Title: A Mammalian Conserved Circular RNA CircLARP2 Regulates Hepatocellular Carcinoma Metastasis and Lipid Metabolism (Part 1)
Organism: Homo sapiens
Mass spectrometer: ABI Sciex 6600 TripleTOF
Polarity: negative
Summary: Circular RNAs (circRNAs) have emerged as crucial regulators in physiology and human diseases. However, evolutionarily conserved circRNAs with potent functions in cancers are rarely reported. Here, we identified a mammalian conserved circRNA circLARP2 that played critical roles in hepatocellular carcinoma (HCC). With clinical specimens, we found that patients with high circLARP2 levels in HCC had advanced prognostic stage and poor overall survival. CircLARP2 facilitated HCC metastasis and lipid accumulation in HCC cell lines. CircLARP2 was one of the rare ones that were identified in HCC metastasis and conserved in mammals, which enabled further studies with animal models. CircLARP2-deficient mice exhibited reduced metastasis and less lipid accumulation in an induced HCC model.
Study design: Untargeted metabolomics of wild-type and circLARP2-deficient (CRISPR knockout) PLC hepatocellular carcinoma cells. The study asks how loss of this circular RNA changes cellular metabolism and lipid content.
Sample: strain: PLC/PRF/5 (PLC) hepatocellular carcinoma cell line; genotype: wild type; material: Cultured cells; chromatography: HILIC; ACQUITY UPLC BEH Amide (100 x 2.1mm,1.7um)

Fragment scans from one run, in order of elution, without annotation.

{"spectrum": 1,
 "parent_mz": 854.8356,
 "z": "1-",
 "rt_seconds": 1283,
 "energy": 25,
 "msms": [[446.9095, 20], [420.0398, 10], [378.9192, 69], [310.9325, 74], [301.9536, 13], [248.9610, 10], [242.9439, 100], [226.9664, 17], [174.9556, 48], [112.9849, 44]]}

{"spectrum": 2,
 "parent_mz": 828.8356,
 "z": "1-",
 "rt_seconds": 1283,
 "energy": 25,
 "msms": [[420.9082, 44], [352.9207, 98], [336.9418, 13], [301.9472, 21], [284.9324, 100], [226.9658, 18], [216.9443, 18], [174.9562, 15], [129.9750, 15], [112.9848, 90]]}

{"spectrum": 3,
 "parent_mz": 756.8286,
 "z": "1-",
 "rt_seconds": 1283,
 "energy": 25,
 "msms": [[484.8858, 19], [416.8976, 50], [400.9249, 11], [348.9083, 38], [316.9483, 29], [290.9484, 19], [280.9200, 56], [248.9610, 60], [180.9725, 30], [112.9848, 100]]}

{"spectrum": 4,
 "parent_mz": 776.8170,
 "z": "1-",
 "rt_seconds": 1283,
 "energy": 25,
 "msms": [[420.9096, 33], [368.8936, 49], [352.9181, 82], [300.9027, 42], [284.9335, 82], [248.9607, 34], [242.9445, 55], [232.9147, 44], [174.9561, 36], [112.9847, 100]]}

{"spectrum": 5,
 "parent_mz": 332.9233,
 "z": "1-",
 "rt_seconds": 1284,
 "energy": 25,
 "msms": [[265.1479, 3], [180.9727, 7], [112.9849, 100]]}

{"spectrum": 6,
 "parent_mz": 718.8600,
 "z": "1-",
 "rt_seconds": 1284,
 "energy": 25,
 "msms": [[446.9119, 5], [378.9202, 27], [310.9327, 50], [294.9546, 7], [248.9611, 6], [242.9438, 100], [226.9655, 8], [180.9728, 4], [174.9558, 60], [112.9849, 20]]}

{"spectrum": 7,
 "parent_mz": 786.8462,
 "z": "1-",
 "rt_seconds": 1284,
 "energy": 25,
 "msms": [[446.9095, 6], [378.9197, 38], [343.7956, 6], [310.9316, 55], [248.9619, 5], [242.9442, 100], [226.9647, 8], [180.9721, 7], [174.9555, 47], [112.9849, 31]]}

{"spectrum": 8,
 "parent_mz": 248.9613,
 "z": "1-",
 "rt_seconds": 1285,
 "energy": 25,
 "msms": [[112.9849, 100]]}

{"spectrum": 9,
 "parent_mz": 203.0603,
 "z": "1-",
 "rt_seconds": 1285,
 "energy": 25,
 "msms": [[203.0603, 25], [201.0449, 3], [175.9414, 3], [161.0129, 100], [160.8931, 4], [158.9973, 4], [156.9992, 5], [118.9656, 8], [115.9199, 2], [114.9380, 9]]}

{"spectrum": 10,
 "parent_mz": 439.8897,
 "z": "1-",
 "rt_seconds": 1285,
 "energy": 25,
 "msms": [[390.4131, 4], [235.9265, 100], [157.0431, 4], [145.9299, 6], [112.9850, 22], [103.9196, 9]]}

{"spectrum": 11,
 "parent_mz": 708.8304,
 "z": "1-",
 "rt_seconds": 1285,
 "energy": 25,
 "msms": [[368.8960, 36], [352.9200, 57], [300.9028, 34], [284.9322, 95], [242.9450, 41], [232.9159, 53], [215.8491, 28], [174.9566, 38], [164.9281, 32], [112.9849, 100]]}

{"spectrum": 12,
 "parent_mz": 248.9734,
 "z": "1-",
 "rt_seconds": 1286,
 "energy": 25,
 "msms": [[248.9740, 31], [180.9116, 2], [112.9849, 100]]}

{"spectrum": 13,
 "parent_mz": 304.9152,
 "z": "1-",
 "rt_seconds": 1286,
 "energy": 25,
 "msms": [[304.9150, 4], [174.9559, 100], [146.9608, 15]]}

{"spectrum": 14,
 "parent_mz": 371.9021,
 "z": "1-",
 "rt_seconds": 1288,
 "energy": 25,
 "msms": [[291.1942, 11], [235.9264, 100], [217.8580, 12], [145.9298, 13], [103.9195, 25]]}

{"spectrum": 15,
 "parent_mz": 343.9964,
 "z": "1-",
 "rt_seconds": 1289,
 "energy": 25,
 "msms": [[343.9962, 100], [300.0063, 88], [275.9146, 5], [256.0156, 25], [245.9971, 4], [227.9836, 8], [217.8690, 9], [103.9193, 16]]}

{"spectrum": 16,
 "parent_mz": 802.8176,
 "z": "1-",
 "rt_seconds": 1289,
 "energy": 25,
 "msms": [[462.8911, 21], [394.9053, 37], [378.9211, 40], [326.9198, 51], [310.9338, 49], [258.9326, 23], [242.9445, 100], [215.0421, 32], [174.9558, 56], [112.9846, 81]]}

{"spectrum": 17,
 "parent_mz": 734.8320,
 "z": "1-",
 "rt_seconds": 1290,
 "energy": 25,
 "msms": [[462.8959, 25], [394.9083, 45], [378.9228, 26], [326.9203, 49], [310.9342, 48], [258.9328, 25], [242.9438, 100], [174.9561, 56], [112.9849, 68], [102.9562, 16]]}

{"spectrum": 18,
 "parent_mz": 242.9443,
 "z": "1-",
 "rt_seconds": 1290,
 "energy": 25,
 "msms": [[174.9558, 100], [146.9607, 25]]}

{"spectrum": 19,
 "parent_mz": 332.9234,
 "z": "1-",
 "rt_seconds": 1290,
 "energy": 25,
 "msms": [[265.1491, 4], [180.9728, 8], [112.9849, 100]]}

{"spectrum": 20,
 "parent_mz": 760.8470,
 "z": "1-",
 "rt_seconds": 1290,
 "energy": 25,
 "msms": [[421.2217, 11], [420.9056, 26], [390.2984, 10], [352.9194, 75], [284.9327, 100], [268.9557, 18], [216.9446, 22], [174.9561, 18], [112.9850, 58], [102.9562, 14]]}

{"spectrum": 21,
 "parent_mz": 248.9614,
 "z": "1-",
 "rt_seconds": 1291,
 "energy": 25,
 "msms": [[180.9116, 9], [112.9849, 100]]}

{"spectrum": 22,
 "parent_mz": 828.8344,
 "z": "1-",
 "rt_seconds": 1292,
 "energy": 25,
 "msms": [[420.9041, 33], [352.9210, 91], [284.9315, 100], [129.9751, 24], [112.9850, 94]]}

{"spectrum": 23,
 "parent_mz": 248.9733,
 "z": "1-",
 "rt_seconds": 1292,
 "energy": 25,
 "msms": [[248.9739, 49], [180.9727, 2], [180.9119, 12], [112.9849, 100]]}

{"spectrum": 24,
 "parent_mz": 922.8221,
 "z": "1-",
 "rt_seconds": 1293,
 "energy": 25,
 "msms": [[833.6277, 23], [828.0817, 21], [413.8218, 30], [381.7729, 22], [378.9169, 44], [310.9341, 28], [242.9439, 57], [213.9100, 47], [174.9559, 26], [112.9849, 100]]}

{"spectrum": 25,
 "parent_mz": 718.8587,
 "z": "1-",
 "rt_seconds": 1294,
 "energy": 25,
 "msms": [[446.8480, 17], [378.9205, 27], [378.8667, 10], [310.9326, 52], [242.9438, 100], [226.9662, 10], [213.8001, 11], [213.7786, 14], [174.9561, 62], [112.9851, 29]]}

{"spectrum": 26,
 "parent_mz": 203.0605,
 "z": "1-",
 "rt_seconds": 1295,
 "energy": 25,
 "msms": [[203.0606, 31], [201.0452, 3], [161.0129, 100], [160.8919, 2], [158.9972, 4], [156.9989, 8], [146.9608, 3], [118.9657, 8], [114.9381, 6]]}

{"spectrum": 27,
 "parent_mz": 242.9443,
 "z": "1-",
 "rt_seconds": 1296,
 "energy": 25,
 "msms": [[174.9559, 100], [146.9608, 26]]}

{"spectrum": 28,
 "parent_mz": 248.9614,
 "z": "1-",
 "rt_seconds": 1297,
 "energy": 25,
 "msms": [[198.9227, 3], [180.9720, 2], [180.9118, 30], [112.9849, 100]]}

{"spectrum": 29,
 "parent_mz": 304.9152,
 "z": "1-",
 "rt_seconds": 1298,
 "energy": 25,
 "msms": [[304.9157, 3], [174.9559, 100], [146.9608, 16]]}

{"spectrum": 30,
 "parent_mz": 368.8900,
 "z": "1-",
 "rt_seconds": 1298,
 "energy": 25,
 "msms": [[301.9417, 4], [300.9094, 4], [300.8452, 6], [232.9200, 49], [174.9560, 41], [164.9269, 100], [118.9383, 3], [79.0285, 3], [75.1098, 4]]}

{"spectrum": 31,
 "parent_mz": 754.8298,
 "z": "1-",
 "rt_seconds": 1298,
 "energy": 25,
 "msms": [[482.8787, 27], [414.8925, 98], [346.9038, 60], [278.9185, 100], [262.9378, 25], [242.0458, 22], [213.9974, 72], [190.9645, 23], [112.9851, 99], [102.9567, 23]]}

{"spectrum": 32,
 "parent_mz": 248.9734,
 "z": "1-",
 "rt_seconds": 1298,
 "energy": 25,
 "msms": [[248.9739, 59], [198.9228, 3], [180.9119, 32], [112.9849, 100]]}

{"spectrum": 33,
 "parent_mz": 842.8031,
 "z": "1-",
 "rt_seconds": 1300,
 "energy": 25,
 "msms": [[454.1823, 27], [434.8742, 54], [412.1996, 30], [366.8080, 25], [217.8764, 27], [135.8946, 23], [112.9847, 100]]}

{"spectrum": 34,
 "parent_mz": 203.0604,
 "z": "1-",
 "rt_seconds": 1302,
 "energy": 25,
 "msms": [[203.0601, 29], [201.0454, 3], [161.0129, 100], [158.9975, 5], [156.9990, 9], [146.9606, 3], [134.9769, 2], [118.9656, 9], [115.9201, 3], [114.9382, 4]]}

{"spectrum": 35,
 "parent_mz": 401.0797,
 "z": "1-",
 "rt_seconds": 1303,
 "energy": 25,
 "msms": [[357.0883, 43], [333.0041, 18], [331.1099, 56], [313.0998, 23], [307.0235, 9], [264.9390, 24], [264.8756, 15], [248.9012, 41], [180.9728, 18], [112.9848, 100]]}

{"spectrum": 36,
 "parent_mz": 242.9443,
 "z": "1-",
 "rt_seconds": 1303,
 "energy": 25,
 "msms": [[174.9559, 100], [146.9608, 26]]}

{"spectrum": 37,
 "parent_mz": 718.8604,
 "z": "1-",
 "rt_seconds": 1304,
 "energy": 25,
 "msms": [[514.8407, 16], [446.8481, 48], [378.9161, 25], [378.8607, 49], [310.9322, 46], [301.9069, 14], [242.9443, 100], [174.9559, 68], [112.9850, 62], [102.9560, 13]]}

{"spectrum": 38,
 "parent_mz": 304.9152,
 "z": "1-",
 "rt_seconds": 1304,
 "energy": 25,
 "msms": [[304.9151, 3], [174.9559, 100], [146.9608, 15]]}

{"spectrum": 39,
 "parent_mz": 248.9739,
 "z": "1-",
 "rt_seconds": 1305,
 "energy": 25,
 "msms": [[248.9740, 73], [198.9227, 5], [180.9725, 2], [180.9119, 62], [152.9168, 2], [112.9849, 100]]}

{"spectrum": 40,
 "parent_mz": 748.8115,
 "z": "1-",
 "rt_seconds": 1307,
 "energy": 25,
 "msms": [[483.0246, 25], [476.8641, 47], [408.8707, 89], [361.9698, 23], [278.9152, 25], [112.9847, 100], [102.9560, 32]]}

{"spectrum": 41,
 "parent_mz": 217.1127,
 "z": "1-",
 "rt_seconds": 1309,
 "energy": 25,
 "msms": [[217.1125, 12], [175.0652, 52], [170.8833, 24], [159.8598, 12], [148.9572, 18], [148.9486, 16], [146.9608, 14], [133.0176, 9], [127.8695, 11], [96.9593, 100]]}

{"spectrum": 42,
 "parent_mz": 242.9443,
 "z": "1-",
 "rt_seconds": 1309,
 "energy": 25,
 "msms": [[174.9559, 100], [146.9608, 24]]}

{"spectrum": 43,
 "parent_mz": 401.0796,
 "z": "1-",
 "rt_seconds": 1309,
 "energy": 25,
 "msms": [[357.0895, 51], [333.0032, 24], [331.1096, 61], [313.0984, 35], [301.9454, 14], [264.9386, 23], [248.9001, 65], [213.8682, 23], [180.9726, 22], [112.9849, 100]]}

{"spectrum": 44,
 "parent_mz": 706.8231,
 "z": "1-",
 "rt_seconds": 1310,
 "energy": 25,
 "msms": [[590.6520, 14], [480.8040, 12], [434.8724, 70], [418.8971, 17], [304.9154, 100], [202.9541, 12], [191.9465, 11], [174.9564, 37], [139.0381, 12], [112.9848, 68]]}

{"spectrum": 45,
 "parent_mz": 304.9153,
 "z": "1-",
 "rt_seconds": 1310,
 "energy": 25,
 "msms": [[304.9145, 4], [174.9559, 100], [146.9608, 17]]}

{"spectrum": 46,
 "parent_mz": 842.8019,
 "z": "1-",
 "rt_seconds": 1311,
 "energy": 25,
 "msms": [[468.9189, 46], [434.8765, 76], [320.9646, 35], [304.9150, 88], [301.9500, 45], [286.2092, 40], [112.9850, 100], [83.8893, 38]]}

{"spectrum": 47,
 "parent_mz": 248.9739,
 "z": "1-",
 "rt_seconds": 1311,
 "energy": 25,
 "msms": [[248.9739, 88], [220.9042, 3], [198.9225, 7], [180.9710, 2], [180.9117, 85], [152.9172, 3], [112.9849, 100]]}

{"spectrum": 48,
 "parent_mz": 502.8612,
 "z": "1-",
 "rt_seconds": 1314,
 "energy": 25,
 "msms": [[434.8753, 12], [304.9148, 100], [233.1353, 6], [174.9561, 59], [76.0621, 5]]}

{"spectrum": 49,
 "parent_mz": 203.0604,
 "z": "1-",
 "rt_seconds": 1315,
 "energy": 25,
 "msms": [[203.0602, 25], [175.0653, 2], [161.0129, 100], [158.9976, 6], [156.9988, 9], [146.9608, 3], [118.9656, 12], [114.9379, 5]]}

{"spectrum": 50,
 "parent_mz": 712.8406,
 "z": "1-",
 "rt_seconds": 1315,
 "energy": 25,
 "msms": [[530.2999, 8], [508.8159, 13], [503.4144, 7], [440.8328, 19], [372.9063, 15], [304.9139, 100], [278.9124, 6], [174.9559, 18], [112.9852, 31], [102.9560, 8]]}

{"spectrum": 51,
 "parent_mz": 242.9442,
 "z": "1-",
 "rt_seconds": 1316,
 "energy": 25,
 "msms": [[174.9559, 100], [146.9608, 27]]}

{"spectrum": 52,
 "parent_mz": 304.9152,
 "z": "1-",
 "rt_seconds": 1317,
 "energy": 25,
 "msms": [[304.9148, 3], [174.9559, 100], [146.9608, 17]]}

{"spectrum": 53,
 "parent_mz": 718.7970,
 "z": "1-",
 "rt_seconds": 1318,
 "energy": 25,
 "msms": [[446.8492, 81], [378.9187, 37], [378.8604, 75], [310.9335, 39], [310.8718, 35], [242.9444, 96], [217.8833, 26], [174.9563, 79], [112.9847, 100], [102.9561, 39]]}

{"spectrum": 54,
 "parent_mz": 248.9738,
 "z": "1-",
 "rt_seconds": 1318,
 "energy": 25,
 "msms": [[248.9740, 91], [220.9047, 4], [198.9225, 8], [180.9727, 3], [180.9117, 100], [152.9169, 3], [112.9849, 93]]}

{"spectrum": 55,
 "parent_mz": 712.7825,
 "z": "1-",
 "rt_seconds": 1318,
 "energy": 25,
 "msms": [[508.8241, 15], [440.8921, 7], [440.8314, 15], [378.4116, 6], [372.9046, 17], [304.9151, 100], [213.8982, 15], [174.9562, 18], [112.9849, 16], [102.9563, 6]]}

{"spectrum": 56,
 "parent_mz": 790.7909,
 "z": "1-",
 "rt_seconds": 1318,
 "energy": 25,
 "msms": [[523.9434, 42], [450.8642, 66], [304.9171, 39], [301.9497, 70], [213.8685, 100], [174.9565, 37], [171.9955, 34], [112.9846, 95], [102.9559, 43], [96.0253, 31]]}

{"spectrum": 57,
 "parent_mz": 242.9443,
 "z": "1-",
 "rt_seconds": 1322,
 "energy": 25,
 "msms": [[174.9558, 100], [146.9607, 24]]}

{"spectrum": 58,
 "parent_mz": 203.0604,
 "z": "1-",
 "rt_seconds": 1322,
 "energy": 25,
 "msms": [[203.0605, 27], [201.0449, 3], [175.0659, 3], [161.0130, 100], [158.9975, 4], [156.9988, 8], [146.9610, 2], [118.9657, 9], [114.9380, 3]]}

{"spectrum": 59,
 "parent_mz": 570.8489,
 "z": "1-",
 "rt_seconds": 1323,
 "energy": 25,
 "msms": [[434.8736, 42], [366.8982, 6], [304.9149, 100], [256.3087, 4], [203.8322, 4], [174.9559, 34], [112.9850, 5], [102.9563, 5], [83.0260, 4]]}

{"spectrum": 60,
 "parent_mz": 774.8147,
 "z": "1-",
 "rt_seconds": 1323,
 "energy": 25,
 "msms": [[539.0976, 20], [434.8749, 89], [407.4832, 18], [304.9163, 100], [303.9633, 15], [273.9269, 17], [257.9260, 21], [190.7952, 17], [174.9555, 27], [112.9849, 44]]}
